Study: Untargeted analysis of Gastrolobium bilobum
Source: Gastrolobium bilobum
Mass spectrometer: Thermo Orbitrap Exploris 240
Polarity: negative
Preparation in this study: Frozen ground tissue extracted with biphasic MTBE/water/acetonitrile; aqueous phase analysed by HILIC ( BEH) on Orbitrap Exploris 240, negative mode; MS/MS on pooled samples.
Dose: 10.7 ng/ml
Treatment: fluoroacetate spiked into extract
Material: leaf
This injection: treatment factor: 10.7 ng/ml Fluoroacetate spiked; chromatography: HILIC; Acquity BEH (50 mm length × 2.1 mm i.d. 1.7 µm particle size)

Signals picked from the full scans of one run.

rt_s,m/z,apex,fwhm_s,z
86,146.9660,3.0e5,4,-
86,168.8363,9.2e4,4,-
86,213.0166,5.5e4,2,-
86,287.0903,4.8e5,2,1
86,365.1065,2.1e5,1,-
86,249.9422,5.6e4,1,-
86,240.0361,4.7e4,2,-
86,439.1819,4.6e4,3,-
86,386.8412,3.3e5,8,1
86,180.8996,3.0e5,7,-
86,245.9842,1.4e5,5,-
86,157.8719,1.2e5,20,-
86,116.9286,9.9e4,4,-
86,232.7638,4.7e4,3,-
86,258.9159,2.0e5,4,-
86,342.1041,1.9e5,3,-
86,265.0678,1.3e5,2,-
86,228.9997,8.0e4,3,-
86,482.7892,6.1e4,8,-
86,325.1842,6.0e4,9,-
86,421.1650,5.3e4,1,-
86,170.8332,1.5e5,8,-
86,376.8124,9.8e4,4,-
86,404.8461,5.2e4,6,-
86,166.9937,4.9e4,10,-
86,238.0488,6.0e4,2,-
87,468.2087,1.7e5,2,1
87,451.2186,1.3e5,2,-
87,299.0901,8.1e4,2,-
87,326.1092,1.8e5,1,-
87,466.1934,5.5e4,1,-
87,441.1897,4.9e4,2,-
87,69.2407,1.5e5,1,-
87,309.1191,1.3e5,2,-
87,495.1468,2.6e5,2,1
87,403.1146,1.4e5,1,-
87,79.0176,5.0e4,4,-
87,171.0663,4.2e5,1,-
87,69.2408,2.5e5,1,-
87,117.0192,1.6e5,3,-
87,468.1278,1.3e5,2,1
87,432.1508,1.3e5,2,-
87,737.1544,6.6e4,2,-
87,217.0719,5.2e4,2,-
88,345.0958,5.8e5,2,1
88,355.1246,5.0e5,1,1
88,669.1673,3.4e5,2,-
88,147.0663,2.2e5,2,-
88,231.9374,9.3e4,3,-
88,221.9028,4.8e4,3,-
88,191.0561,4.7e4,2,-
88,423.1122,1.9e5,2,1
88,98.9068,1.3e5,5,-
88,315.0853,1.0e5,2,-
88,691.1486,5.4e4,3,-
88,175.0612,2.3e5,2,-
88,343.1398,1.5e5,1,-
88,325.1142,9.6e4,3,-
88,175.0248,8.9e4,5,-
88,441.1403,6.1e4,1,-
88,216.0878,5.4e4,3,-
89,191.0197,3.1e5,3,-
89,69.2409,3.0e5,1,-
89,355.1036,2.1e5,1,1
89,69.3524,7.6e4,2,-
89,385.1140,7.4e4,1,-
89,485.2238,5.9e4,2,-
89,100.9050,5.7e4,2,-
89,203.0920,5.4e4,2,-
89,670.1707,1.1e5,2,-
89,187.0976,6.3e4,2,-
89,502.2141,5.3e4,2,-
89,361.0729,1.5e5,1,-
89,68.9958,1.4e5,7,-
89,388.0920,3.9e5,1,1
89,371.1018,2.0e5,1,-
89,363.0698,8.3e4,1,-
89,144.9918,7.1e4,4,-
89,204.0878,2.3e5,2,-
89,314.1094,7.5e4,1,-
89,439.0894,5.6e4,1,-
89,190.8883,5.5e4,9,-
90,251.0208,1.2e5,1,-
90,297.1191,8.7e4,2,-
90,267.0835,7.8e4,2,-
90,215.0392,5.8e4,1,-
90,269.0315,1.8e5,1,-
90,261.0003,8.6e4,1,-
90,222.9346,6.5e4,1,-
90,450.1617,2.9e5,1,1
90,165.0226,1.5e5,4,-
90,423.1427,8.3e4,2,-
90,392.1199,6.1e4,1,-
90,287.0902,5.6e4,2,-
90,436.1097,4.7e4,1,-
90,316.7392,4.7e4,2,-
90,244.9854,8.8e4,12,-
90,298.0780,6.9e4,2,-
90,68.9957,1.5e5,2,-
90,173.0455,6.5e4,6,-
90,192.8405,5.0e4,4,-
91,235.0823,2.2e5,2,1
91,122.9756,4.9e4,10,-
91,390.1076,6.9e4,2,-
91,125.8998,5.7e4,3,-
91,94.9808,3.4e5,1,-
91,376.0886,3.0e5,1,1
91,656.1469,2.8e5,2,1
91,122.0611,8.9e4,2,-
91,311.9311,5.5e4,1,-
91,449.2026,5.5e4,1,-
91,65.9063,5.2e4,2,-
91,372.1150,4.7e4,1,-
91,629.1278,2.2e5,2,1
91,351.1199,1.3e5,3,-
91,287.0083,7.8e4,1,-
91,111.0088,6.0e4,5,-
91,411.1298,5.0e4,1,-
91,188.0353,5.0e5,1,1
91,309.9343,7.9e4,3,-
91,531.1721,7.6e4,1,-
91,182.9992,5.9e4,3,-
91,386.8412,2.7e5,7,-
91,252.0503,5.1e4,2,-
91,413.2179,5.0e4,1,-
92,370.0995,1.1e5,1,-
92,362.8754,4.8e4,5,-
92,181.0176,4.8e5,3,-
92,197.8898,1.6e5,6,-
92,376.8125,1.0e5,5,-
92,311.1688,6.4e4,7,-
92,239.9030,5.7e4,8,-
92,407.1095,1.2e5,1,-
92,188.9331,1.2e5,4,-
92,227.0598,7.8e4,4,-
92,80.0016,5.0e4,4,-
92,162.8348,5.0e4,2,-
92,146.9386,4.9e5,7,-
92,340.8373,1.6e5,8,-
92,336.8588,1.5e5,8,-
92,207.9186,1.0e5,4,-
92,209.0667,9.2e4,1,-
92,391.0800,7.8e4,1,-
92,284.0624,2.8e5,1,-
92,401.1090,1.1e5,1,-
92,199.0379,1.1e5,2,-
92,221.0666,1.1e5,1,-
92,418.0992,1.1e5,1,-
92,231.9166,7.4e4,2,-
92,259.0403,5.5e4,2,-
92,378.8100,4.9e4,4,-
93,228.9998,7.1e4,2,-
93,257.0433,2.1e5,1,-
93,247.0724,9.8e4,2,-
93,366.8569,5.1e4,6,-
93,214.8800,3.5e5,5,-
93,388.0883,1.0e5,1,-
93,361.0696,7.3e4,1,-
93,335.0595,6.3e4,1,-
93,166.9937,5.9e4,6,-
93,202.0836,5.8e4,2,-
93,146.0346,5.2e4,6,-
93,197.9631,5.1e4,2,-
93,338.8412,4.9e4,2,-
93,157.8720,1.3e5,7,-
93,287.0020,5.5e4,3,-
93,330.8071,4.8e4,1,-
93,325.0781,8.3e4,6,-
93,277.1556,7.1e4,1,-
93,243.1712,7.0e4,1,-
93,190.8586,6.5e4,5,-
93,183.8483,5.7e4,4,-
93,190.9340,4.7e4,1,-
93,371.0984,8.3e4,1,-
93,88.0040,5.2e4,5,-
93,231.8714,5.2e4,1,-
93,216.8769,1.3e5,5,-
93,285.9086,9.7e4,7,-
94,173.0045,6.2e4,8,-
94,238.8583,5.9e4,4,-
94,146.9659,2.2e5,7,-
94,168.9810,5.4e4,9,-
94,244.0827,6.7e4,2,-
94,199.8868,6.6e4,4,-
94,316.7391,6.4e4,1,-
94,182.9992,6.0e4,2,-
94,472.8335,5.8e4,6,-
94,197.8522,5.7e4,6,-
94,178.8152,5.7e4,6,-
94,338.8591,5.6e4,4,-
94,337.8433,8.8e4,6,-
94,406.0988,6.6e4,1,-
94,184.9928,5.2e4,6,-
94,191.0197,2.0e5,3,-
94,496.1308,1.6e5,1,1
94,267.0737,1.2e5,1,-
94,388.8415,5.9e4,5,-
94,387.1663,5.8e4,1,-
94,159.8786,5.7e4,4,-
94,235.9537,5.2e4,1,-
